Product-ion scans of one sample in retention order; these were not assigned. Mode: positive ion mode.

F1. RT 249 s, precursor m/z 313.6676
116.0700  413
160.0518  59
178.0606  202
183.1501  88
188.0469  125
200.1629  124
206.0591  177
273.1353  999
274.1342  113
275.1364  49
295.2365  54
301.1307  275
302.1316  88

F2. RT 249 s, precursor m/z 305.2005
105.0685  406
165.0952  812
165.1357  999
199.1360  577
303.1746  920

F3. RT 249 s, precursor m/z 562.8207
116.0714  279
120.0790  239
168.0995  146
171.0963  163
171.1481  343
186.0735  163
199.1062  296
199.1487  180
217.1357  324
227.0840  178
227.1004  271
229.1145  155
229.1553  999
230.1157  364
231.1272  157
245.1192  351
326.1752  222
341.1947  157
344.1794  950
360.2002  203
455.2759  377
504.2920  148

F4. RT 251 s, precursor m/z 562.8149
86.0919  232
118.0880  684
168.0923  246
171.1489  435
172.1442  212
195.1130  240
217.1220  243
226.1423  206
227.0861  240
229.1235  320
229.1510  364
230.1179  232
230.1559  235
245.1108  398
247.1233  240
267.1754  260
326.1842  235
341.0837  258
341.1710  212
342.1856  450
344.1816  999
382.1423  212

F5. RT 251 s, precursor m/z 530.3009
110.0782  130
111.0958  163
127.0921  154
132.1031  161
136.0749  201
197.1252  147
210.1479  156
211.1390  142
227.1010  312
227.1239  133
229.1524  999
230.1660  227
245.1152  279
255.1116  244
272.1290  196
278.2191  147
283.1089  175
302.1329  166
421.1404  149
443.2079  223
513.2032  161
530.3041  798

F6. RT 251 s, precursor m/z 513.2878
102.0596  165
116.0720  256
141.1040  222
149.0548  191
160.1122  179
170.0570  179
188.1098  356
199.1465  327
217.1020  165
229.1577  669
230.1673  188
245.1162  999
246.1338  174
274.1419  191
278.1259  179
284.1675  162
284.2024  162
296.1783  176
301.1327  194
305.1322  165
510.2296  171
511.2239  191

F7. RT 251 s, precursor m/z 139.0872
138.0643  176
139.0908  999

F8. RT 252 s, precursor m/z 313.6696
116.0707  188
132.1039  143
163.0641  93
173.1208  359
183.1329  107
188.0350  149
193.1200  196
199.0884  157
200.0668  112
200.1693  999
201.1692  121
268.1059  109
273.1389  174
276.1840  126
277.2236  84
278.2175  149
295.1843  129
295.2215  143
301.1388  93

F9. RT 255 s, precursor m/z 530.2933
116.0748  58
159.1010  64
196.0819  63
215.1424  124
227.0756  60
229.1585  999
230.0206  81
230.0790  86
230.1651  94
241.1407  59
244.1262  72
245.1200  63
263.1402  61
271.1476  62
284.1443  87
300.1485  132
320.1166  61
361.2081  64
376.2268  66
511.2741  65
528.3294  67
530.2940  323

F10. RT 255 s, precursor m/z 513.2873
98.0140  148
131.1224  142
189.1263  152
199.1391  154
211.1401  142
213.1352  150
218.0956  144
229.1586  589
231.1580  162
238.0977  174
240.0930  193
245.1113  999
246.1175  170
273.2018  189
277.1121  142
285.1247  170
301.1823  236
310.1493  148
312.1892  176
316.2314  148
355.2608  152
511.2459  156

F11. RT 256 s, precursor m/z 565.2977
116.0722  153
118.0892  185
133.0671  103
193.0980  372
194.1058  117
199.1072  100
213.0887  77
221.0922  252
223.1015  93
226.1159  179
227.1126  89
229.1234  113
229.1573  128
230.1152  999
230.1578  83
231.1087  191
245.1227  117
250.1525  99
329.1867  136
344.1833  238
446.1748  76
468.2337  84

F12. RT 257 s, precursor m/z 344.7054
93.0681  483
116.0711  847
155.1463  398
163.0655  500
187.0906  406
193.1401  474
198.1570  508
207.0967  440
215.1052  406
223.1544  373
228.1359  644
229.1485  432
231.0560  398
244.1269  821
248.0885  906
249.1656  999
252.0975  415
300.1796  677
329.1261  423
333.1481  635
335.1897  449
336.7069  601

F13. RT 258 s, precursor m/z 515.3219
116.0724  141
126.0577  149
170.0801  147
174.1258  398
199.1423  174
215.1387  999
219.1148  153
229.1001  133
229.1309  287
229.1524  208
245.1124  561
249.0923  133
273.1997  464
274.2047  178
301.1891  313
316.1736  157
326.2115  155
383.2246  234
414.2212  180
427.2649  133
494.2579  139
515.3217  277

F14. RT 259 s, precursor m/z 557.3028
195.1177  58
199.1107  42
211.1442  49
229.1581  157
245.1140  999
246.1201  114
259.1851  135
263.1505  50
287.1677  44
342.1925  76
360.1909  91
428.2772  40

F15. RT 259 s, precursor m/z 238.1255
192.0851  74
192.1360  74
228.0883  163
238.1285  999

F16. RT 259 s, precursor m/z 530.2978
116.0723  212
126.0959  123
152.0602  142
155.0847  129
201.1093  119
205.1118  123
213.1154  115
215.1377  144
229.1551  999
244.1271  117
245.0908  134
302.1413  129
314.1025  129
335.1561  142
366.1892  142
367.2022  189
375.1002  130
384.1764  148
418.1927  119
456.1880  121
528.1945  140
530.2953  401

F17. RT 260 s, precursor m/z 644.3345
104.0532  68
116.0699  99
183.1452  71
209.1706  69
213.1270  71
227.1168  111
229.1549  999
230.1601  223
244.1289  69
255.1143  318
257.1468  117
283.1039  223
284.1090  78
340.1868  161
344.1811  97
360.1965  144
380.1599  97
388.1875  88
416.1932  109
493.2466  148
624.3315  75
644.3314  556

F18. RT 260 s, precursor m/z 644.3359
86.0984  104
116.0647  146
215.1394  154
227.1185  182
229.1538  999
230.1158  222
230.1590  134
245.1146  104
255.1101  193
263.1406  181
278.1161  109
281.1463  87
283.1096  283
341.1813  102
344.1858  135
360.1896  361
380.1660  229
381.1632  166
388.1454  114
465.2404  93
493.2523  221
494.2529  107

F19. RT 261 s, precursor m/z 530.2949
86.0897  141
116.0711  120
129.1079  130
155.0823  327
158.0540  134
167.0631  108
200.0703  457
217.1402  118
219.1382  114
229.1510  999
230.1257  141
240.1514  145
245.1137  110
246.1103  108
270.1060  145
299.1465  143
300.1542  105
329.1905  110
340.2148  126
348.2025  143
366.2094  149
530.2973  484

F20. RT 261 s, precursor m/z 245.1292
181.0914  999
204.9964  799
231.0983  949

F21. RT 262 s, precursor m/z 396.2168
116.0779  71
132.0996  171
153.1015  83
166.0820  110
184.1537  80
197.1011  85
213.1613  79
229.1543  999
230.1595  141
231.0969  107
231.1292  100
234.1138  73
238.0242  73
258.0641  395
267.0777  73
275.1133  70
301.1285  82
325.1422  722
326.1494  120
353.1382  306
354.1218  82
394.1598  132

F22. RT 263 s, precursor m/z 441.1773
167.0273  64
167.0584  226
181.0922  70
183.1512  117
185.0717  148
193.1425  63
195.0580  112
211.1480  96
213.0659  91
227.1009  64
231.1006  92
248.1227  140
266.1292  999
267.1293  320
280.1516  69
294.0526  66
294.1252  688
296.1037  109
323.9604  73
343.1329  64
439.2956  180
441.1770  506

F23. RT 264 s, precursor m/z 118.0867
117.9408  507
118.0655  210
118.0872  999

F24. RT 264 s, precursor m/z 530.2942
120.0823  81
127.0884  102
155.0816  88
172.1240  116
183.1547  98
186.1301  81
198.1139  82
199.1644  110
227.1636  82
229.1528  999
230.1540  99
235.1209  92
240.1073  87
257.0622  98
258.1074  111
268.0966  85
271.1674  81
330.2340  90
368.1923  114
392.0992  88
440.1088  95
530.2930  206

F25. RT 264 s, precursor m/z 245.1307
154.0542  192
198.1412  201
229.1270  144
229.1815  257
245.1329  999

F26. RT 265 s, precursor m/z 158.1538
140.1000  97
158.1532  999

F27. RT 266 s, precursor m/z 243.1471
169.1375  118
181.0849  59
196.0089  78
199.1025  64
214.1147  56
217.1250  78
224.2119  75
243.1506  999

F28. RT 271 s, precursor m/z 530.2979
116.0738  194
132.1080  236
146.0583  181
147.0691  270
178.1235  228
210.0837  274
217.1062  257
227.1412  190
229.1498  999
231.1593  228
273.1444  245
274.1389  232
283.0569  253
302.1291  430
327.2138  270
357.2825  291
383.2255  228
397.1860  287
398.2321  202
400.1419  320
455.2561  215
530.2956  755

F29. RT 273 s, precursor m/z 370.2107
160.0507  111
178.0665  84
183.1467  111
188.0478  57
206.0546  226
211.1444  111
229.1559  965
230.1592  265
255.1197  59
273.1351  999
274.1414  180
275.1412  41
301.1308  614
302.1334  159
303.1346  54

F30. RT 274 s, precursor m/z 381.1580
105.0242  358
157.1050  156
178.0627  197
181.0985  112
211.0998  221
214.1021  104
217.1393  93
229.1544  126
231.1167  101
241.0550  156
244.1340  207
247.1261  131
251.1330  123
261.1396  131
274.1355  147
278.1997  104
295.1154  93
301.1142  123
348.1869  194
359.1938  136
362.2351  136
381.1574  999

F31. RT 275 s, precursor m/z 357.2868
86.0957  85
93.0660  109
134.0949  76
139.0909  103
158.0894  88
171.0829  98
175.1031  127
178.0158  70
183.1276  100
184.0738  101
197.0634  81
200.1671  122
229.1620  171
256.1462  66
258.9969  88
286.1263  103
299.2476  103
310.1256  107
321.2264  77
339.2127  182
339.2336  201
357.2892  999

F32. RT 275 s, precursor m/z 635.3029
116.0718  107
170.0631  71
229.1553  107
230.1134  86
232.1248  70
233.1387  88
260.1372  88
279.1294  66
344.1837  71
357.1805  999
358.1905  173
376.1826  254
377.1982  83
406.1748  74
492.2600  107
493.2418  78
520.2473  887
521.2481  282
522.2543  107
553.2569  88
633.3425  90
635.2974  369

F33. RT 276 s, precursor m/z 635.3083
84.0785  122
116.0721  316
147.0789  105
181.1264  161
226.1184  113
229.1513  151
245.1148  165
250.1069  121
269.1062  111
282.0878  107
324.1434  136
344.1835  124
357.1783  999
358.1836  113
376.1876  184
398.9268  113
423.1544  132
492.2633  126
495.2473  142
520.2385  390
521.2400  280
635.3124  304

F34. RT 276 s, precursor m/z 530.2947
106.0499  220
155.0826  227
201.1195  200
216.0820  214
223.1055  237
225.2048  177
229.0836  197
229.1519  581
229.9910  227
231.1592  161
243.1316  191
244.1299  325
265.1919  230
271.0461  250
272.1627  174
302.1514  256
320.1734  174
351.0592  214
363.6532  214
430.2209  204
514.2104  207
530.2889  999

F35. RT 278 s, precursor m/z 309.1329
193.0979  333
203.1014  220
210.0858  205
213.1037  223
218.1355  238
223.1372  230
237.0897  40
261.0789  212
261.1377  241
265.0992  150
289.1389  132
291.7563  73
309.1346  999

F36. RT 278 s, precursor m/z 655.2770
116.0676  100
169.1328  213
197.1318  162
220.0583  102
229.1000  117
244.1256  430
245.0749  107
245.1445  121
245.1844  122
283.1407  102
294.1048  132
294.1665  164
354.2415  109
387.2165  132
440.2535  132
464.2256  130
478.2333  158
512.7405  136
566.8835  138
595.2598  115
597.2704  196
655.2719  999

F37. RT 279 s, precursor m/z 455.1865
129.1033  223
135.1138  185
159.0767  212
161.0774  189
167.0593  197
185.0888  254
212.0858  227
213.0595  197
213.0859  155
235.0772  212
245.1111  163
245.1320  269
254.1395  148
255.0782  166
280.1414  999
281.1550  261
307.0617  166
308.1079  185
308.1473  708
355.9588  185
363.1614  151
455.1914  851

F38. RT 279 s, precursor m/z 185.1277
157.1646  54
185.1298  999

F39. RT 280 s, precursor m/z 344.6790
86.0934  264
98.0624  204
116.0712  999
132.1079  277
171.1269  124
198.1459  270
204.0811  115
222.0129  251
222.0637  178
223.0594  169
229.1578  334
230.1127  185
240.0767  496
241.2305  175
243.1171  127
267.0897  191
319.1337  232
325.1778  185
327.1245  150
335.1434  802
336.1046  118
336.1563  337

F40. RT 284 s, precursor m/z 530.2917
116.0711  164
136.0660  179
155.0836  161
175.0561  188
179.1588  209
194.1369  224
216.1140  212
227.1092  182
229.1536  999
247.0765  152
279.2475  179
297.0753  194
305.2534  167
335.0724  155
337.2024  161
360.1877  173
361.1683  250
365.0657  173
385.2289  173
399.1413  200
480.1310  155
511.2231  194

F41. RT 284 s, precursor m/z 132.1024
86.0965  356
132.1056  999

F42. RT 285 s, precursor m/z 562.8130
118.0856  343
167.1087  224
171.1516  277
199.1348  337
199.1495  236
200.1179  176
203.0852  186
227.1011  217
227.1704  249
229.1317  205
229.1714  224
245.1168  416
261.1167  208
295.1704  300
326.1653  240
342.1837  280
343.1836  202
344.1809  999
392.1588  227
455.2799  280
465.2292  180
517.1464  208

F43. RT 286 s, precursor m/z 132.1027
86.0988  196
132.1034  999

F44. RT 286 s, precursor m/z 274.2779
179.1790  222
197.1960  164
230.1196  152
230.2457  156
270.9306  238
274.2774  999

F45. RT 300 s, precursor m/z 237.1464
84.0433  475
95.0881  571
98.9755  656
115.0900  637
129.1055  485
130.0498  580
139.0703  713
163.0290  609
177.0245  542
177.9549  999
178.1662  713
192.0955  495
195.0025  485
195.1152  609
196.0106  590
197.9786  495
201.1742  485
207.0388  523
209.1046  504
209.1391  675
216.0166  704
231.9405  846

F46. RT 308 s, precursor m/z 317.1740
120.0814  49
171.0978  74
233.1352  64
243.0924  39
271.1753  111
272.0952  163
287.2074  35
296.1904  59
300.0719  50
313.0863  107
315.1678  32
317.1740  999

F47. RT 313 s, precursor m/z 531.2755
86.0982  74
107.0838  66
118.0575  137
118.0886  145
119.0856  999
120.0891  91
133.0628  84
147.0887  80
173.1259  119
180.1169  71
187.1115  65
215.1431  77
229.0609  122
229.1660  93
263.1322  152
271.1497  81
283.1608  66
302.1564  69
398.2153  96
411.1792  133
415.2094  190
459.2306  69

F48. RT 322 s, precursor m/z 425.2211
84.9616  187
151.1488  101
153.0155  108
167.0591  149
168.0473  149
197.1333  104
212.0374  104
213.0788  214
220.9409  122
224.0755  135
229.1122  113
248.1275  117
266.1047  280
266.1272  496
280.0273  126
280.1437  999
282.1580  126
292.9980  104
294.1114  162
294.1355  187
309.1418  126
425.2195  291

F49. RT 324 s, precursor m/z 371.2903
109.1005  260
112.0629  284
112.0738  480
129.1043  676
157.0740  220
174.1068  314
175.0996  999
175.1173  686
176.1063  269
211.1400  255
234.0476  289
284.1799  132
308.0303  166
311.2759  83
326.3049  211
329.0514  279
331.2156  191
346.9696  93
353.2769  137
354.2920  323
360.9719  186

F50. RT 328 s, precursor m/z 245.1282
149.1182  272
172.0724  174
179.1774  138
191.1830  280
202.0816  167
245.1316  999

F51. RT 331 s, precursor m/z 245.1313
120.0850  239
149.0912  168
181.1066  182
195.0347  207
217.1315  175
245.1322  999

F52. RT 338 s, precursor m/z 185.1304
126.8002  340
171.0973  165
185.1266  999

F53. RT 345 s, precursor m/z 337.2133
131.0397  44
133.0837  257
137.0646  209
142.9516  66
145.9618  198
165.0560  533
179.1122  206
203.1225  110
213.1147  158
221.1194  999
222.1160  474
223.1309  140
277.1840  768
279.1851  298
281.0276  147
298.9627  213
316.0423  187
317.2241  77
318.2556  147

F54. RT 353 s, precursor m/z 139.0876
119.5042  102
124.3381  48
139.0887  999

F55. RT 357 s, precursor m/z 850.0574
161.0182  107
164.9333  84
175.9794  125
226.1178  79
228.9293  89
230.9254  132
247.0149  93
263.9287  108
266.0395  98
288.9175  96
295.1433  117
311.0598  101
320.9211  81
386.9616  93
466.9669  83
541.2815  91
543.9524  205
563.9562  160
636.2285  86
807.9989  999
809.0220  119
850.0586  340

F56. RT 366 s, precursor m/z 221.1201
121.0658  62
161.0950  999
162.0967  157
163.1042  57
175.1185  54
203.1078  134

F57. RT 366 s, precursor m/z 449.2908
129.1077  105
175.0720  65
177.1629  93
211.1388  50
294.9640  62
301.1050  45
303.1373  71
315.1435  55
363.8901  43
370.3420  65
413.9190  45
438.1875  36
449.2869  999

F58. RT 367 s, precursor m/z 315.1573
103.0413  999
115.1315  787
309.0736  681

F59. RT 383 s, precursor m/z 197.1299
100.0011  33
169.1369  276
170.1303  137
197.1320  999

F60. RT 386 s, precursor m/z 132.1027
131.0871  145
132.0835  150
132.1068  999
132.4461  82

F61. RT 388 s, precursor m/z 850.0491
171.0940  108
215.9158  93
230.1194  100
231.0864  158
236.9562  90
244.1224  98
248.9233  135
261.1363  92
296.1854  87
319.9375  93
321.9169  92
360.1601  97
397.3057  113
430.2227  87
510.2347  110
551.5016  172
675.9943  152
807.9283  100
807.9919  999
808.9600  172
808.9994  359
809.0492  95

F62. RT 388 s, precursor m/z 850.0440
158.0940  76
202.0312  89
242.1543  86
299.9228  110
302.1107  158
346.9858  72
363.2360  75
400.1902  114
436.2377  76
438.7789  107
451.9514  104
543.9761  78
561.9599  74
631.3699  82
643.3212  99
655.9904  72
675.9810  110
807.6188  92
807.9915  999
808.0770  76
809.0017  75
850.0552  629

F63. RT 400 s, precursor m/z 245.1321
98.0610  195
105.0679  268
182.1029  166
245.1282  999

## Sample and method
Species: Staphylococcus epidermidis
MS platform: maXis
Study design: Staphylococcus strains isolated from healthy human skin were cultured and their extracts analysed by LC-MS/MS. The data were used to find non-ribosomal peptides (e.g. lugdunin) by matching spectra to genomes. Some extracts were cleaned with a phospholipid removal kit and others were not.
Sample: extract: methanol; material: bacterial culture supernatant extract; setting: healthy human skin isolate; medium: Tryptic Soy Broth
Study: Staphylococcus healthy skin isolates
